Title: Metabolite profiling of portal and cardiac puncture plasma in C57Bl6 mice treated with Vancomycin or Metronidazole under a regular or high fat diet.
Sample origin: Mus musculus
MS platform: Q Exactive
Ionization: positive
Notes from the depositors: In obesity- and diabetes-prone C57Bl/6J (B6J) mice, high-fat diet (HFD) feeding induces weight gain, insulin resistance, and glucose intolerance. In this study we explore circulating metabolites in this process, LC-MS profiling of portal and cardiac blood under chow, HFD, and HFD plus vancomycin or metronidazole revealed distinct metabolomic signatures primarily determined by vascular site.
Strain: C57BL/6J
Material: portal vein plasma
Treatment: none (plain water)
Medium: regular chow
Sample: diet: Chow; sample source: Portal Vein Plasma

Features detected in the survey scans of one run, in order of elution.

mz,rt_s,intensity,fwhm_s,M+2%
86.096,108,4.5e5,4,-
122.059,108,4.2e5,3,-
83.085,108,3.2e5,2,-
508.309,108,3.0e5,3,-
370.105,108,2.7e5,3,-
395.164,108,1.7e5,2,-
269.126,108,1.7e6,6,-
222.057,108,1.2e6,4,-
422.235,108,1.1e6,5,-
132.044,108,9.5e5,6,-
375.152,108,8.2e5,3,-
227.163,108,7.3e5,6,-
237.110,108,7.3e5,4,-
163.074,108,5.6e5,7,-
287.147,108,4.5e5,6,-
389.168,108,3.6e5,3,-
357.142,108,3.0e5,4,-
219.100,108,2.7e5,3,-
268.152,108,2.6e5,4,-
355.145,108,1.8e5,1,-
639.848,108,1.7e5,3,-
157.085,109,9.2e5,4,-
278.194,109,8.9e5,3,-
225.147,109,7.0e5,7,-
181.121,109,3.0e5,10,-
711.364,109,2.3e5,1,-
300.186,109,2.3e5,5,-
83.616,109,2.2e5,2,-
254.100,109,2.1e5,3,-
308.292,109,1.9e5,3,-
437.190,109,2.3e6,3,-
285.092,109,1.2e6,3,-
256.153,109,1.0e6,7,-
295.115,109,8.7e5,3,-
267.157,109,6.8e5,9,-
369.222,109,5.7e5,3,-
111.020,109,3.8e5,5,-
133.064,109,3.3e5,3,-
381.214,109,2.9e5,4,-
202.016,109,2.8e5,2,-
224.135,109,2.8e5,2,-
218.116,109,2.5e5,5,-
299.171,109,2.4e5,3,-
103.800,109,2.2e5,2,-
453.164,109,1.4e6,1,-
136.021,109,1.3e6,2,-
269.173,109,1.2e6,9,-
144.981,109,1.2e6,2,-
397.198,109,9.4e5,3,-
283.150,109,7.5e5,3,-
270.168,109,5.3e5,5,-
260.184,109,4.4e5,5,-
270.130,109,4.3e5,5,-
309.165,109,3.8e5,2,-
423.238,109,2.4e5,3,-
392.298,109,2.1e5,3,-
240.122,109,2.0e5,3,-
284.183,109,1.9e5,9,-
245.173,109,1.2e6,4,-
198.184,109,1.1e6,5,-
408.308,109,5.3e5,3,-
193.121,109,4.2e5,9,-
427.191,109,4.1e5,3,-
107.085,109,4.0e5,5,-
211.168,109,3.5e5,4,-
175.095,109,3.4e5,2,-
232.026,109,3.2e5,2,-
322.183,109,3.1e5,3,-
284.293,109,3.1e5,3,-
612.247,109,2.6e5,3,-
108.080,110,5.4e5,2,-
209.176,110,3.4e5,3,-
254.210,110,3.0e5,5,-
162.054,110,2.7e5,1,-
202.143,110,2.4e5,3,-
90.014,110,2.1e5,2,-
272.220,110,2.0e5,2,-
164.070,110,1.9e5,5,-
168.122,110,1.8e5,2,-
373.183,110,8.6e5,4,-
173.132,110,3.1e5,3,-
193.158,110,2.6e5,3,-
233.130,110,1.8e5,2,-
387.190,110,1.7e6,3,-
299.183,110,9.7e5,9,-
211.132,110,8.4e5,7,-
261.147,110,2.7e5,3,-
143.069,110,2.6e5,1,-
302.194,110,2.5e5,8,-
310.308,110,2.3e5,2,-
223.095,110,2.0e5,2,-
297.131,110,1.6e5,2,-
378.282,110,2.8e6,4,-
264.179,110,2.2e6,3,-
269.134,110,2.1e6,3,-
286.163,110,1.2e6,3,-
208.168,110,9.4e5,3,-
408.220,110,7.4e5,3,-
611.244,110,5.7e5,5,-
462.274,110,5.3e5,3,-
331.209,110,4.6e5,4,-
251.126,110,4.4e5,9,-
78.802,110,3.4e5,3,-
73.264,110,3.4e5,2,-
265.141,110,3.3e5,9,-
207.100,110,3.2e5,4,-
529.334,110,3.2e5,2,-
445.240,110,2.9e5,4,-
356.277,110,2.6e5,1,-
362.177,110,2.5e5,2,-
425.250,110,2.5e5,2,-
151.111,110,2.4e5,7,-
314.202,110,2.1e5,2,-
159.959,110,2.0e5,5,-
345.142,110,2.0e5,2,-
295.149,111,2.8e6,3,-
288.178,111,1.2e6,4,-
253.142,111,1.2e6,6,-
209.152,111,9.0e5,4,-
131.533,111,4.7e5,6,-
274.164,111,4.1e5,4,-
394.204,111,3.9e5,3,-
235.131,111,3.9e5,5,-
191.142,111,3.7e5,4,-
311.123,111,3.5e5,1,-
371.180,111,3.4e5,2,-
361.219,111,3.4e5,5,-
665.240,111,3.2e5,2,-
282.168,111,2.8e5,2,-
285.121,111,2.8e5,9,-
346.256,111,2.6e5,3,-
413.175,111,2.1e5,1,-
263.163,111,1.7e5,1,-
231.158,111,1.4e6,4,-
242.137,111,1.1e6,5,-
299.136,111,2.7e5,3,-
277.141,111,2.6e5,3,-
196.125,111,2.4e5,2,-
568.225,111,1.9e5,3,-
286.983,111,1.9e5,1,-
279.193,111,1.6e5,4,-
248.184,111,4.6e5,5,-
480.277,111,2.9e5,2,-
345.188,111,2.3e5,2,-
197.153,111,1.6e5,2,-
478.194,111,1.9e6,3,-
378.355,111,5.2e5,3,-
240.085,111,5.0e5,3,-
480.210,111,2.6e5,2,-
263.126,111,2.2e5,4,-
153.090,112,1.6e6,7,-
188.127,112,1.5e6,4,-
209.116,112,8.9e5,6,-
364.266,112,7.1e5,3,-
228.122,112,4.4e5,6,-
359.167,112,3.6e5,3,-
147.064,112,2.5e5,5,-
380.188,112,2.3e5,2,-
133.100,112,2.2e5,2,-
345.151,112,2.0e5,2,-
233.137,112,2.6e6,3,-
336.235,112,1.7e6,3,-
341.191,112,1.3e6,3,-
310.059,112,1.1e6,4,-
282.277,112,1.0e6,3,-
239.126,112,8.9e5,9,-
192.137,112,6.9e5,3,-
256.174,112,4.6e5,10,-
176.070,112,4.5e5,3,-
164.052,112,2.5e5,2,-
190.049,112,2.1e5,1,-
272.147,112,2.1e5,2,-
173.080,112,2.5e6,3,-
304.209,112,1.9e6,3,-
137.059,112,1.4e6,5,-
374.140,112,1.3e6,2,-
197.116,112,8.8e5,9,-
183.101,112,6.7e5,11,-
250.163,112,4.5e5,2,-
179.106,112,4.4e5,4,-
255.120,112,4.0e5,3,-
127.075,112,3.9e5,5,-
237.991,112,3.2e5,3,-
129.054,112,3.0e5,3,-
442.202,112,2.6e5,1,-
331.163,112,2.0e5,4,-
115.038,112,1.8e5,2,-
159.959,112,1.8e5,4,-
221.077,112,1.7e5,2,-
155.069,113,2.1e6,3,-
347.313,113,4.5e5,2,-
343.126,113,2.5e5,5,-
431.224,113,1.9e5,3,-
70.010,113,1.8e5,3,-
279.017,113,2.6e6,3,-
364.339,113,1.1e6,3,-
354.334,113,7.7e5,3,-
190.106,113,7.2e5,2,-
205.121,113,5.0e5,3,-
165.090,113,3.7e5,3,-
